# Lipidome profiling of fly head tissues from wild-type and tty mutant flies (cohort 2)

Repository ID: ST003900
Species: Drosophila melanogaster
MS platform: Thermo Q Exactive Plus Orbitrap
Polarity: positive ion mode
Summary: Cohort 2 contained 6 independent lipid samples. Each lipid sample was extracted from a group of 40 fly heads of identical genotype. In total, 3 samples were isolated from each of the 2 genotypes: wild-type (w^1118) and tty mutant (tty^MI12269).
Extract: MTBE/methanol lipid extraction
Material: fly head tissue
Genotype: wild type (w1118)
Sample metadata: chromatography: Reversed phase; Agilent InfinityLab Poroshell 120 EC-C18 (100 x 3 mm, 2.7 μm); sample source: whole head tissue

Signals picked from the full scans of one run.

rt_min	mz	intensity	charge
15.85	830.721	2.7e6	1
15.87	818.722	6.7e7	1
15.87	888.800	5.3e6	-
15.88	780.707	1.8e7	1
15.88	902.816	3.6e6	-
15.91	823.677	5.5e6	1
15.91	889.803	3.0e6	-
15.91	903.819	2.2e6	-
15.91	785.662	1.5e6	-
15.93	844.737	2.8e7	1
15.93	806.722	2.1e7	1
15.93	849.693	2.4e6	1
15.93	811.677	1.9e6	1
15.93	914.816	1.5e6	1
15.99	832.737	8.8e6	1
15.99	870.753	6.9e6	1
15.99	799.677	6.8e6	1
15.99	880.716	4.8e6	-
15.99	769.710	4.1e6	1
16.03	794.722	1.1e8	1
16.03	864.800	1.2e7	1
16.03	878.815	9.0e6	1
16.03	881.719	3.1e6	1
16.03	893.583	2.9e6	1
16.03	896.769	1.9e6	1
16.09	820.738	1.2e8	1
16.09	890.815	1.1e7	1
16.09	904.831	8.5e6	-
16.09	825.692	7.0e6	-
16.09	782.723	1.7e6	1
16.12	846.753	7.5e7	-
16.12	905.835	5.9e6	-
16.12	826.696	4.1e6	-
16.12	858.753	2.3e6	-
16.16	847.756	4.6e7	-
16.16	808.738	2.2e7	1
16.16	916.831	5.7e6	1
16.16	851.708	5.1e6	1
16.16	930.847	3.9e6	1
16.16	367.335	1.4e6	1
16.16	859.756	1.3e6	-
16.18	813.693	1.5e6	1
16.19	872.769	2.8e7	1
16.19	834.753	1.9e7	1
16.19	379.335	3.7e6	1
16.19	877.724	2.3e6	-
16.22	942.847	1.6e6	-
16.22	878.727	1.2e6	1
16.23	839.708	1.5e6	1
16.25	860.768	6.2e6	1
16.25	898.784	4.6e6	1
16.25	797.742	1.7e6	1
16.29	822.754	1.2e8	1
16.29	892.831	1.3e7	-
16.29	829.797	1.0e7	1
16.29	827.708	6.9e6	1
16.29	825.763	4.1e6	1
16.31	921.614	1.2e6	-
16.32	824.760	2.1e7	-
16.32	906.847	9.9e6	1
16.32	893.834	8.6e6	1
16.35	848.769	1.2e8	1
16.35	918.847	1.0e7	1
16.35	853.724	6.6e6	-
16.35	908.854	2.0e6	-
16.38	932.862	7.6e6	1
16.38	854.727	3.8e6	-
16.38	462.342	2.8e6	-
16.44	874.784	4.7e7	1
16.44	836.769	1.6e7	1
16.44	944.862	3.2e6	1
16.44	958.878	2.1e6	1
16.50	862.784	1.1e7	1
16.50	900.800	8.0e6	1
16.50	879.739	3.6e6	1
16.50	841.725	1.3e6	1
16.56	367.335	3.3e6	1
16.56	888.800	2.3e6	1
16.56	650.586	1.2e6	1
16.62	850.785	6.5e7	1
16.62	920.863	6.4e6	-
16.62	855.740	5.6e6	1
16.62	935.882	2.7e6	-
16.62	922.869	1.3e6	1
16.65	921.866	4.1e6	-
16.65	934.878	4.0e6	-
16.65	947.882	3.5e6	-
16.66	377.320	1.2e6	-
16.68	876.800	6.6e7	1
16.68	946.878	5.4e6	-
16.68	960.894	3.0e6	1
16.68	883.761	1.1e6	-
16.72	902.815	6.3e6	-
16.72	881.755	5.8e6	1
16.72	448.326	4.8e6	1
16.72	676.602	1.9e6	1
16.72	904.829	1.8e6	-
16.72	948.886	1.1e6	-
16.75	903.819	4.2e6	-
16.77	864.801	9.9e6	1
16.81	890.816	3.1e6	1
16.81	869.756	1.2e6	1
16.91	671.573	3.0e6	-
16.92	667.621	2.2e6	-
16.94	367.336	2.0e7	1
16.94	649.591	2.2e6	1
16.94	883.771	1.7e6	1
16.94	672.576	1.5e6	1
16.95	878.816	1.0e7	1
16.95	666.618	4.3e6	-
16.95	680.623	1.4e6	1
17.00	379.336	3.5e7	1
17.00	678.617	1.2e7	1
17.00	683.573	3.6e6	1
17.00	661.591	2.0e6	1
17.06	904.832	3.4e6	1
17.12	892.832	1.6e6	1
17.15	663.607	2.6e6	1
17.16	381.351	1.9e7	1
17.19	685.588	3.7e6	1
17.31	680.632	9.6e6	1
17.32	369.351	7.2e7	1
17.32	675.677	2.6e7	1
17.32	674.671	1.8e6	-
17.33	395.367	1.3e6	-
17.36	703.708	1.2e6	-
17.37	906.847	1.3e6	1
17.54	383.367	3.9e6	1
17.56	682.650	1.2e6	1
17.57	687.605	1.4e6	1
17.68	696.665	2.5e6	1
17.70	397.383	6.6e6	1
17.70	701.620	2.0e6	1
19.30	345.124	1.6e6	-
22.12	383.204	1.5e6	1
22.26	329.007	2.4e6	1
22.29	426.987	1.9e6	1
22.34	486.996	1.5e6	1
22.39	404.992	2.5e6	1
22.47	322.989	4.4e6	-
22.47	480.978	2.2e6	-
22.47	562.981	1.4e6	-
22.50	361.101	1.9e6	1
22.53	377.079	1.4e6	-
22.56	556.965	1.2e6	-
22.56	301.044	4.6e6	1
22.56	319.054	1.7e6	1
22.56	475.011	1.5e6	1
22.56	356.978	1.3e6	-
22.56	432.964	1.3e6	-
22.57	572.942	1.9e6	-
22.57	398.975	1.8e6	1
22.58	496.956	4.6e6	1
22.59	338.967	1.3e7	-
22.59	654.945	1.6e6	1
22.65	317.021	8.0e6	-
22.65	414.953	4.8e6	-
22.65	316.985	2.2e6	1
22.65	335.032	1.7e6	-
22.66	339.970	1.1e6	-
